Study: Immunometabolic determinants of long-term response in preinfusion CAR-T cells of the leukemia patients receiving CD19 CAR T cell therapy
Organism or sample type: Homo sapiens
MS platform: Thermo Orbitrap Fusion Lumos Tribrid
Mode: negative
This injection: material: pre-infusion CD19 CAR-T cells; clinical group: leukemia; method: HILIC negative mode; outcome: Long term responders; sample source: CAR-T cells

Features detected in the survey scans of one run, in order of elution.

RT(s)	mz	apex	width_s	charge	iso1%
341	193.815	5.9e4	5	-	-
341	201.682	4.9e4	3	-	-
341	172.830	4.3e4	6	-	-
341	201.114	4.2e4	57	-	-
341	202.473	4.1e4	3	-	-
341	159.030	3.7e4	27	-	-
341	363.070	3.1e4	4	-	-
341	281.070	3.0e4	5	-	-
341	257.103	2.9e4	9	-	-
341	167.046	2.7e4	25	-	-
341	320.058	2.7e4	3	-	-
341	174.829	2.6e4	3	-	-
341	175.061	2.6e4	10	-	-
341	173.004	2.2e5	21	-	-
341	143.071	1.7e5	162	-	-
341	96.922	1.5e5	5	-	-
341	195.045	1.2e5	6	-	-
341	174.840	1.0e5	5	-	-
341	318.061	8.5e4	4	-	-
341	175.001	8.3e4	20	-	-
341	267.054	7.6e4	4	-	-
341	154.869	7.3e4	6	-	-
341	295.085	6.8e4	4	-	-
341	398.104	6.7e4	4	-	-
341	157.863	6.6e4	5	-	-
341	147.030	6.5e4	6	-	-
341	321.065	6.5e4	4	-	-
341	202.047	6.0e4	5	-	-
341	215.861	5.9e4	4	-	-
341	213.017	5.4e4	4	-	-
341	260.071	5.1e4	5	-	-
341	166.836	5.1e4	5	-	-
341	469.142	5.0e4	4	-	-
341	114.934	4.6e4	36	-	-
341	342.078	4.6e4	4	-	-
341	187.061	4.5e4	9	-	-
341	168.836	4.2e4	6	-	-
341	245.103	4.1e4	5	-	-
341	122.976	3.4e4	5	-	-
341	138.890	3.4e4	5	-	-
341	154.881	3.3e4	4	-	-
341	286.772	3.3e4	3	-	-
341	309.101	3.3e4	5	-	-
341	176.837	3.1e4	5	-	-
341	295.034	3.1e4	4	-	-
341	159.845	3.0e4	4	-	-
341	217.108	3.0e4	10	-	-
341	131.991	3.0e4	4	-	-
341	186.934	2.8e4	3	-	-
341	182.930	2.8e4	5	-	-
341	213.113	2.8e4	25	-	-
341	151.874	2.8e4	5	-	-
341	226.816	2.8e4	3	-	-
341	111.031	2.7e4	4	-	-
341	231.124	2.6e4	5	-	-
342	239.905	2.7e5	6	1	10
342	202.090	2.7e5	20	-	-
342	275.036	2.4e5	4	-	-
342	202.089	2.1e5	25	-	-
342	371.105	1.8e5	5	1	21
342	293.176	1.5e5	18	-	-
342	191.020	1.5e5	5	-	-
342	215.092	1.3e5	4	-	-
342	137.941	1.1e5	19	-	-
342	130.957	1.1e5	23	-	-
342	170.833	9.4e4	5	-	-
342	277.033	9.3e4	4	-	-
342	173.046	8.7e4	6	-	-
342	268.801	8.2e4	3	-	-
342	150.887	7.9e4	4	-	-
342	236.953	7.4e4	4	-	-
342	160.936	7.1e4	6	-	-
342	276.978	6.8e4	4	-	-
342	236.105	6.6e4	6	-	-
342	442.142	6.4e4	5	-	-
342	242.176	6.3e4	7	-	-
342	184.938	6.3e4	4	-	-
342	270.798	6.0e4	3	-	-
342	210.842	6.0e4	3	-	-
342	156.866	5.6e4	5	-	-
342	284.775	5.3e4	3	-	-
342	129.994	5.2e4	4	-	-
342	335.080	5.1e4	4	-	-
342	170.082	5.1e4	4	-	-
342	266.804	5.0e4	3	-	-
342	231.087	5.0e4	5	-	-
342	265.037	4.8e4	2	-	-
342	202.475	4.6e4	9	3	58
342	132.954	4.4e4	23	-	-
342	328.062	4.4e4	5	-	-
342	208.845	4.3e4	3	-	-
342	299.866	4.3e4	6	-	-
342	224.024	3.7e4	4	-	-
342	242.896	3.7e4	3	-	-
342	212.839	3.6e4	3	-	-
342	169.834	3.5e4	6	-	-
342	226.021	3.5e4	4	-	-
342	363.112	3.5e4	5	-	-
342	286.051	3.5e4	6	-	-
342	228.160	3.3e4	7	-	-
342	71.014	3.1e4	35	-	-
342	266.924	3.1e4	5	-	-
342	540.179	3.0e4	7	-	-
342	222.991	2.8e4	2	-	-
342	307.085	2.7e4	4	-	-
342	251.059	2.7e4	3	-	-
342	135.945	2.6e5	19	-	-
342	117.929	1.0e5	37	-	-
342	263.889	8.9e4	6	-	-
342	152.884	8.6e4	4	-	-
342	256.822	8.4e4	6	-	-
342	253.827	7.3e4	6	-	-
342	261.813	5.2e4	6	-	-
342	221.155	4.7e4	15	-	-
342	297.869	3.8e4	7	-	-
342	300.067	3.7e4	6	-	-
342	171.041	3.7e4	9	-	-
342	242.880	3.0e4	4	-	-
343	115.004	2.2e5	37	-	-
343	116.010	1.7e5	22	-	-
343	159.066	1.4e5	22	-	-
343	261.892	1.1e5	6	-	-
343	258.819	7.9e4	6	-	-
343	232.854	3.3e4	6	-	-
343	100.040	2.8e4	26	-	-
343	261.955	2.7e4	5	-	-
344	213.880	8.6e4	10	-	-
344	223.029	2.5e5	7	-	-
344	128.999	1.6e5	7	-	-
344	130.996	1.1e5	7	-	-
344	315.834	3.3e4	2	-	-
344	97.965	3.0e4	8	-	-
344	282.985	3.0e4	10	-	-
345	225.026	2.7e5	7	-	-
345	227.023	8.7e4	6	-	-
345	319.056	7.3e4	5	-	-
345	317.059	5.4e4	3	-	-
345	413.086	4.9e4	6	-	-
345	74.025	4.7e4	73	-	-
345	507.115	3.9e4	4	-	-
345	415.083	3.5e4	5	-	-
345	250.048	3.4e4	8	-	-
345	411.089	3.4e4	5	-	-
345	509.112	3.2e4	5	-	-
345	321.053	3.2e4	4	-	-
345	297.823	1.2e5	4	-	-
345	299.820	9.0e4	4	-	-
345	112.988	3.4e4	8	-	-
346	72.993	2.8e5	73	-	-
346	142.051	7.3e4	29	-	-
346	120.017	3.6e4	34	-	-
346	196.025	3.0e4	7	-	-
346	265.075	2.8e4	18	-	-
346	221.031	7.5e4	6	-	-
346	215.014	4.9e4	4	-	-
346	197.093	3.0e4	35	-	-
346	117.001	2.8e4	4	-	-
347	227.059	6.0e4	4	-	-
347	263.940	4.8e4	31	-	-
347	262.990	7.8e4	5	-	-
347	212.928	5.8e4	13	-	-
348	209.934	1.9e5	20	1	10
348	252.979	1.3e5	7	-	-
348	234.922	9.0e4	17	-	-
348	202.057	8.9e4	8	-	-
348	272.883	8.1e4	15	-	-
348	336.899	6.1e4	11	-	-
348	289.908	4.6e4	14	-	-
348	291.857	3.5e4	13	-	-
348	251.981	3.3e4	6	-	-
348	255.880	2.7e4	22	-	-
348	288.909	3.1e5	15	-	-
348	233.924	1.2e5	33	1	13
348	287.912	1.1e5	15	-	-
348	328.959	5.4e4	13	-	-
348	290.906	4.0e4	4	-	-
348	330.956	3.2e4	6	-	-
348	112.989	3.1e4	11	-	-
348	270.898	2.7e4	25	-	-
350	155.046	5.3e4	21	-	-
350	243.968	3.8e4	17	-	-
351	73.029	2.3e5	17	-	-
351	257.819	1.1e5	3	-	-
351	255.822	9.9e4	4	-	-
351	189.034	9.6e4	8	-	-
351	197.808	7.0e4	5	-	-
351	118.023	5.8e4	9	-	-
351	195.811	4.9e4	4	-	-
351	177.903	4.2e4	5	-	-
351	160.936	4.2e4	9	-	-
351	215.877	4.0e4	7	-	-
351	264.950	3.6e4	8	-	-
351	259.816	3.4e4	3	-	-
352	182.989	7.0e4	43	-	-
352	201.077	5.3e4	14	-	-
352	199.806	3.2e4	3	-	-
352	312.908	2.7e4	14	-	-
352	213.880	1.0e5	6	-	-
353	370.869	9.5e4	16	-	-
353	99.926	6.2e4	31	-	-
353	242.897	4.3e4	15	-	-
353	293.003	3.9e4	22	-	-
353	154.928	3.1e4	26	-	-
353	186.077	9.3e4	5	-	-
353	121.944	6.7e4	29	-	-
353	184.938	5.4e4	19	-	-
354	91.030	1.2e5	32	-	-
354	210.842	4.9e4	11	-	-
354	119.947	2.1e5	17	-	-
355	268.801	9.9e4	9	-	-
355	270.798	6.2e4	10	-	-
355	290.883	3.1e4	11	-	-
355	118.927	2.8e4	37	-	-
355	284.775	2.6e4	9	-	-
356	256.961	1.3e5	15	-	-
356	364.889	1.0e5	14	1	20
356	208.845	4.4e4	10	-	-
357	170.833	1.0e5	12	-	-
357	266.804	5.3e4	10	-	-
357	187.861	3.4e4	11	-	-
357	168.836	6.4e4	12	-	-
357	172.830	5.9e4	12	-	-
357	165.066	4.5e4	6	-	-
357	300.855	2.8e4	8	-	-
359	225.019	1.5e5	3	-	-
359	227.016	1.5e5	4	-	-
359	171.947	1.1e5	13	-	-
359	171.027	9.5e4	9	-	-
360	202.058	1.2e5	6	-	-
360	146.983	7.7e4	9	-	-
360	252.038	7.4e4	3	-	-
360	129.994	7.4e4	3	-	-
360	289.992	6.5e4	10	-	-
360	131.992	4.9e4	3	-	-
360	229.013	4.8e4	3	-	-
360	254.035	4.6e4	3	-	-
360	157.014	3.7e4	3	-	-
360	133.052	2.6e4	23	-	-
360	128.035	3.0e5	6	-	-
360	277.089	1.4e5	6	1	13
360	165.066	1.4e5	4	-	-
360	257.983	1.2e5	6	-	-
360	202.037	4.2e4	9	-	-
360	148.991	4.0e4	6	-	-
361	202.050	6.5e4	7	-	-
361	167.082	5.0e4	9	-	-
361	201.352	4.6e4	8	-	-
361	202.109	3.5e4	13	-	-
361	290.948	2.6e4	9	-	-
362	129.056	1.8e5	3	-	-
362	202.060	1.8e5	4	-	-
362	394.055	1.5e5	6	1	22
362	334.034	6.3e4	6	-	-
362	305.037	5.4e4	11	-	-
362	227.973	3.1e4	11	-	-
362	287.978	2.8e4	4	-	-
362	425.124	2.7e4	12	-	-
362	166.072	9.8e4	8	-	-
362	87.020	6.8e4	10	-	-
362	398.124	4.3e4	10	-	-
363	115.040	2.5e5	11	-	-
363	290.969	1.2e5	9	-	-
363	202.096	1.2e5	10	-	-
363	202.474	9.5e4	6	-	-
363	72.009	8.2e4	9	-	-
363	201.682	6.0e4	10	-	-
363	202.106	5.4e4	12	-	-
363	202.024	4.4e4	4	-	-
363	268.963	3.7e4	8	-	-
363	245.984	3.7e4	6	-	-
363	246.075	3.3e4	9	-	-
363	285.099	3.0e4	10	-	-
363	445.098	2.9e4	6	-	-
363	165.367	2.9e4	6	-	-
364	339.040	1.7e5	10	-	-
364	286.000	1.4e5	12	-	-
364	435.142	1.2e5	6	1	22
364	261.063	1.1e5	9	-	-
364	218.103	8.9e4	12	-	-
364	323.064	7.0e4	9	-	-
364	303.110	6.8e4	7	-	-
364	201.686	6.6e4	10	-	-
364	267.065	6.5e4	9	-	-
364	268.901	5.9e4	31	-	-
364	341.966	5.9e4	12	-	-
364	432.954	4.6e4	9	-	-
364	298.942	3.8e4	7	-	-
364	493.101	2.8e4	5	-	-
364	362.995	2.8e4	8	-	-
364	202.061	1.6e5	7	-	-
364	114.936	5.7e4	18	-	-
364	178.292	4.3e4	6	-	-
364	302.055	4.2e4	12	-	-
365	165.083	2.6e5	7	-	-
365	100.004	1.9e5	31	-	-
365	165.080	1.4e5	8	-	-
365	130.051	6.6e4	33	-	-
365	165.091	3.6e4	6	-	-
365	300.939	3.2e4	7	-	-
365	165.083	1.8e5	4	-	-
365	94.981	1.7e5	30	-	-
365	119.947	1.5e5	13	-	-
365	116.010	1.3e5	14	-	-
365	165.086	9.2e4	6	-	-
365	165.088	4.6e4	5	-	-
365	156.944	3.3e4	16	-	-
366	248.081	1.8e5	9	-	-
366	329.081	1.6e5	9	1	17
366	411.084	4.9e4	8	-	-
366	202.044	4.5e4	6	-	-
366	387.040	4.4e4	9	-	-
366	517.145	4.3e4	6	-	-
366	115.040	2.8e5	9	-	-
366	217.003	1.9e5	20	1	8
366	250.052	1.1e5	12	-	-
366	201.026	3.2e4	22	-	-
366	126.031	2.7e4	119	-	-
366	361.022	2.7e4	12	-	-
367	165.019	6.5e4	23	-	-
367	217.029	4.6e4	13	-	-
367	129.056	2.2e5	31	-	-
367	130.087	1.7e5	6	-	-
367	215.033	1.1e5	14	-	-
367	221.082	4.8e4	7	-	-
367	175.025	4.4e4	5	-	-
367	236.971	2.8e4	16	-	-
368	232.975	9.4e4	17	-	-
368	173.957	9.3e4	18	-	-
368	94.030	4.4e4	129	-	-
368	235.954	2.2e5	23	-	-
368	96.976	8.8e4	23	-	-
368	234.976	7.9e4	18	-	-
369	130.087	1.9e5	16	-	-
369	103.004	1.5e5	12	-	-
369	194.906	1.4e5	36	-	-
369	156.998	5.3e4	23	-	-
369	202.472	4.4e4	6	-	-
369	230.916	3.6e4	14	-	-
369	346.879	3.1e4	25	-	-
370	165.034	2.3e5	9	1	7
370	286.951	3.1e4	11	-	-
370	104.010	3.9e4	5	-	-
371	154.947	2.5e5	20	-	-
371	116.025	2.1e5	134	-	-
371	165.148	1.6e5	12	-	-
371	313.931	1.3e5	21	-	-
371	278.000	6.1e4	20	-	-
371	247.151	5.7e4	7	-	-
371	197.994	3.0e4	12	-	-
371	292.946	9.3e4	22	-	-
371	254.907	4.8e4	9	-	-
371	315.928	4.7e4	11	-	-
371	290.883	4.5e4	9	-	-
371	293.891	4.1e4	13	-	-
372	316.981	2.7e4	9	-	-
372	198.991	2.6e4	10	-	-
373	174.955	7.4e4	17	-	-
373	202.058	7.4e4	4	-	-
373	257.961	3.5e4	11	-	-
373	112.989	3.0e4	8	-	-
373	196.995	3.0e5	13	-	-
373	292.891	2.2e5	13	-	-
373	310.902	1.4e5	12	-	-
373	334.939	7.3e4	9	-	-
373	374.895	7.2e4	9	-	-
373	336.964	6.6e4	9	-	-
373	278.998	5.5e4	9	-	-
373	328.959	5.1e4	10	-	-
373	414.887	4.3e4	8	-	-
373	294.888	3.0e4	12	-	-
373	212.090	2.7e4	11	-	-
374	254.961	2.2e5	10	-	-
374	116.972	2.2e5	16	-	-
374	256.961	2.2e5	10	-	-
374	314.928	2.1e5	9	-	-
374	276.943	9.4e4	8	-	-
374	141.022	9.3e4	12	-	-
374	143.991	9.2e4	12	-	-
374	336.910	8.2e4	8	1	22
374	118.970	7.9e4	15	-	-
374	232.979	7.6e4	12	-	-
374	418.913	5.2e4	8	-	-
374	194.940	4.0e4	10	-	-
374	440.949	3.5e4	5	-	-
374	434.861	3.2e4	9	-	-
374	155.947	2.8e4	20	-	-
375	187.098	1.1e5	11	-	-
375	99.009	1.0e5	9	-	-
375	338.964	4.9e4	8	-	-
375	104.010	4.4e4	5	-	-
375	197.964	3.3e4	9	-	-
375	280.979	2.6e4	8	-	-
375	305.023	1.8e5	7	-	-
375	387.026	7.7e4	5	-	-
375	358.946	7.7e4	8	-	-
375	236.953	7.4e4	12	-	-
375	396.931	6.0e4	9	-	-
375	358.892	3.5e4	8	-	-
375	178.984	3.4e4	14	-	-
375	314.873	3.3e4	7	-	-
